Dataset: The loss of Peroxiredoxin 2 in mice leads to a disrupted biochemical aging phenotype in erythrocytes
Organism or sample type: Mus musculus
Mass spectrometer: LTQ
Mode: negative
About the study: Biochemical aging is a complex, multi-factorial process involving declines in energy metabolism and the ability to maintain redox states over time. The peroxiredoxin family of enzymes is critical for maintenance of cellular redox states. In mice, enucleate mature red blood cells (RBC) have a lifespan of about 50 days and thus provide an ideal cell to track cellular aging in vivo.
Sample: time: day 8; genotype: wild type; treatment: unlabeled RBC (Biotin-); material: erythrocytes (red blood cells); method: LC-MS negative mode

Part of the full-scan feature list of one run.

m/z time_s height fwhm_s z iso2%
678.1 348 3.7e3 5 - -
676.7 348 3.6e3 9 - -
610.9 348 3.5e3 5 - -
431.6 348 3.0e3 3 - -
572.3 348 2.9e3 3 - -
732.8 348 2.6e3 3 - -
420.4 348 1.0e4 7 - -
805.8 348 8.5e3 6 - -
136.1 348 7.6e3 4 - -
556.3 348 6.9e3 3 - -
397.0 348 6.4e3 5 - -
680.8 348 5.1e3 6 - -
534.8 348 4.5e3 4 - -
449.4 348 4.0e3 6 - -
428.4 348 3.7e3 6 - -
632.6 348 3.0e3 5 - -
306.4 348 2.9e3 8 - -
693.7 348 2.7e3 4 - -
289.4 348 2.7e3 7 - -
575.6 348 2.1e3 5 - -
454.3 348 2.0e3 4 - -
645.6 348 6.9e3 6 - -
871.2 348 5.9e3 9 - -
416.5 348 5.3e3 10 - -
804.3 348 4.7e3 14 - -
433.4 348 4.3e3 8 - -
240.4 348 3.8e3 15 - -
440.6 348 3.6e3 3 - -
258.3 348 3.6e3 7 - -
679.4 348 3.2e3 6 - -
558.0 349 9.8e3 2 - -
392.1 349 6.3e3 6 - -
496.3 349 6.2e3 2 - -
383.4 349 6.1e3 3 - -
280.5 349 5.0e3 6 - -
722.6 349 3.8e3 4 - -
735.3 349 2.9e3 3 - -
774.7 349 1.4e4 10 - -
325.1 349 1.0e4 3 - -
233.2 349 9.0e3 8 - -
